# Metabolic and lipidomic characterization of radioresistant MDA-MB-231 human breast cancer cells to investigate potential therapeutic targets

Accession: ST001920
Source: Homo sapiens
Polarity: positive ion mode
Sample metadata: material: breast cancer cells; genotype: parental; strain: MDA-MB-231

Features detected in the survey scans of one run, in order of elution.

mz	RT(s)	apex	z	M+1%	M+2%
816.7	9	3.1e4	-	-	-
806.6	9	3.1e4	-	-	-
808.5	9	2.8e4	1	77	-
504.6	9	2.4e4	-	-	-
706.5	9	2.3e4	-	-	-
508.7	9	2.2e4	-	-	-
1069.5	9	1.9e4	-	-	-
563.0	9	3.0e4	-	-	-
811.4	9	2.3e4	-	-	-
685.1	9	1.6e4	-	-	-
766.4	9	2.1e4	1	68	-
1169.3	9	2.1e4	-	-	-
836.4	9	1.7e4	1	75	-
703.4	9	2.3e4	-	-	-
828.5	9	1.7e4	1	79	-
522.9	9	1.7e4	-	-	-
1036.6	9	2.2e4	-	-	-
806.2	9	2.2e4	-	-	-
704.5	9	2.1e4	-	-	-
625.8	9	2.1e4	-	-	-
1043.2	9	1.7e4	-	-	-
608.3	9	3.1e4	-	-	-
774.6	9	2.6e4	-	-	-
783.7	9	2.4e4	-	-	-
580.5	9	2.0e4	-	-	-
720.8	10	3.3e4	-	-	-
578.4	10	2.1e4	-	-	-
798.1	10	2.1e4	-	-	-
613.4	10	1.9e4	-	-	-
1032.6	10	1.7e4	-	-	-
593.7	10	2.4e4	-	-	-
1040.6	10	2.4e4	-	-	-
796.8	10	2.1e4	-	-	-
564.1	10	2.0e4	-	-	-
834.5	10	2.0e4	-	-	-
641.0	10	2.0e4	-	-	-
1026.3	10	1.9e4	-	-	-
632.8	10	1.7e4	-	-	-
639.8	10	1.7e4	-	-	-
896.1	10	2.3e4	-	-	-
703.7	10	2.3e4	-	-	-
607.2	10	2.1e4	-	-	-
719.8	10	1.9e4	-	-	-
984.8	10	1.6e4	1	98	-
578.2	10	2.7e4	-	-	-
615.1	10	2.2e4	1	64	-
641.0	10	2.7e4	-	-	-
577.1	10	2.4e4	-	-	-
757.9	10	2.3e4	-	-	-
597.7	10	2.3e4	-	-	-
825.4	10	2.1e4	1	84	-
1014.7	10	2.0e4	-	-	-
792.4	10	1.8e4	-	-	-
748.7	10	1.8e4	-	-	-
707.8	10	1.7e4	-	-	-
747.1	10	1.6e4	-	-	-
820.5	10	3.0e4	1	75	-
718.5	10	2.9e4	1	63	-
687.7	10	2.0e4	-	-	-
598.5	10	1.9e4	-	-	-
768.4	10	2.9e4	1	65	-
985.4	10	2.5e4	1	61	-
759.8	10	2.4e4	-	-	-
622.9	10	2.2e4	-	-	-
596.7	10	2.0e4	-	-	-
1014.9	10	2.4e4	-	-	-
826.3	10	2.4e4	-	-	-
821.9	10	1.8e4	-	-	-
590.3	10	1.8e4	-	-	-
585.2	11	2.8e4	-	-	-
784.1	11	2.4e4	-	-	-
776.9	11	2.2e4	-	-	-
641.2	11	2.1e4	1	60	-
591.8	11	1.9e4	-	-	-
835.3	11	1.9e4	-	-	-
781.4	11	1.8e4	-	-	-
1060.1	11	1.8e4	-	-	-
590.7	11	1.7e4	-	-	-
1065.2	11	1.7e4	-	-	-
1044.2	11	2.0e4	-	-	-
611.9	11	2.8e4	-	-	-
611.9	11	2.8e4	-	-	-
790.1	11	2.6e4	-	-	-
823.0	11	2.2e4	-	-	-
1169.3	11	2.0e4	-	-	-
1043.4	11	1.9e4	-	-	-
1115.1	11	1.6e4	-	-	-
1068.5	11	1.8e4	-	-	-
1040.9	11	1.7e4	-	-	-
1025.6	11	1.6e4	-	-	-
775.2	11	2.4e4	-	-	-
780.5	11	2.2e4	-	-	-
986.1	11	1.8e4	-	-	-
1054.9	11	1.6e4	-	-	-
1169.5	11	2.8e4	-	-	-
1035.0	11	1.9e4	-	-	-
1038.6	11	1.9e4	-	-	-
750.2	11	1.9e4	-	-	-
749.3	11	1.8e4	-	-	-
825.9	11	1.8e4	1	59	-
628.5	11	1.7e4	-	-	-
580.7	11	1.7e4	-	-	-
630.9	11	1.7e4	-	-	-
775.1	11	2.4e4	1	68	-
576.8	11	2.4e4	-	-	-
830.6	11	2.2e4	-	-	-
792.6	11	1.9e4	-	-	-
611.6	11	2.5e4	-	-	-
985.3	11	2.4e4	-	-	-
676.2	11	1.8e4	-	-	-
810.5	12	2.9e4	-	-	-
537.3	12	2.2e4	-	-	-
1042.3	12	1.7e4	-	-	-
818.0	12	3.3e4	-	-	-
768.5	12	2.9e4	-	-	-
758.1	12	2.8e4	-	-	-
508.6	12	2.4e4	-	-	-
782.3	12	2.2e4	-	-	-
943.8	12	2.2e4	1	71	-
1046.3	12	1.9e4	-	-	-
794.4	12	1.9e4	-	-	-
617.0	12	1.8e4	-	-	-
804.8	12	3.3e4	-	-	-
590.8	12	2.3e4	-	-	-
627.6	12	2.2e4	-	-	-
1015.3	12	2.1e4	-	-	-
822.2	12	2.1e4	-	-	-
747.8	12	1.9e4	-	-	-
640.2	12	1.9e4	-	-	-
794.9	12	1.7e4	-	-	-
686.1	12	1.6e4	-	-	-
593.1	12	2.9e4	-	-	-
532.1	12	2.8e4	-	-	-
533.2	12	1.8e4	-	-	-
776.4	12	1.8e4	-	-	-
1072.0	12	1.8e4	-	-	-
797.7	12	1.8e4	-	-	-
810.6	12	2.5e4	-	-	-
796.4	12	2.1e4	-	-	-
813.1	12	1.8e4	-	-	-
624.1	12	1.7e4	-	-	-
820.9	12	2.5e4	-	-	-
833.2	12	2.2e4	-	-	-
806.7	12	2.2e4	1	64	-
986.2	12	2.2e4	-	-	-
1168.6	12	3.1e4	1	80	-
532.1	12	2.9e4	-	-	-
808.5	12	2.7e4	1	68	-
983.2	12	2.1e4	-	-	-
810.8	12	1.7e4	-	-	-
609.8	12	3.1e4	-	-	-
734.8	12	2.9e4	1	64	-
822.4	12	2.6e4	-	-	-
783.5	12	2.6e4	-	-	-
799.0	12	2.3e4	-	-	-
748.3	12	2.3e4	-	-	-
896.3	12	2.2e4	-	-	-
626.2	12	2.2e4	-	-	-
606.9	12	2.2e4	-	-	-
824.7	12	2.0e4	-	-	-
1044.7	12	2.0e4	-	-	-
825.1	12	1.9e4	-	-	-
766.6	12	1.8e4	1	59	-
985.0	13	2.4e4	-	-	-
795.6	13	1.8e4	-	-	-
685.2	13	1.8e4	-	-	-
688.6	13	1.8e4	-	-	-
793.5	13	1.8e4	-	-	-
598.8	13	1.7e4	-	-	-
625.0	13	2.9e4	-	-	-
790.7	13	2.2e4	-	-	-
1008.6	13	2.0e4	-	-	-
782.9	13	1.9e4	-	-	-
836.6	13	1.8e4	1	74	-
703.5	13	3.1e4	-	-	-
613.0	13	2.8e4	-	-	-
744.5	13	2.4e4	-	-	-
615.3	13	1.8e4	-	-	-
821.1	13	2.7e4	-	-	-
986.4	13	2.2e4	-	-	-
598.7	13	1.8e4	-	-	-
763.5	13	1.8e4	-	-	-
827.8	13	1.7e4	-	-	-
690.3	13	1.6e4	-	-	-
625.0	13	2.5e4	-	-	-
811.5	13	2.2e4	-	-	-
1061.2	13	2.0e4	-	-	-
815.6	13	2.0e4	-	-	-
676.4	13	1.7e4	-	-	-
718.6	13	2.6e4	1	62	-
576.0	13	2.2e4	-	-	-
703.9	13	2.1e4	-	-	-
773.0	13	2.0e4	-	-	-
794.5	13	1.9e4	-	-	-
1155.3	13	1.9e4	-	-	-
1045.8	13	1.7e4	-	-	-
1019.6	13	1.7e4	1	69	-
1010.1	13	3.3e4	-	-	-
821.3	13	2.8e4	-	-	-
611.6	13	2.8e4	1	59	-
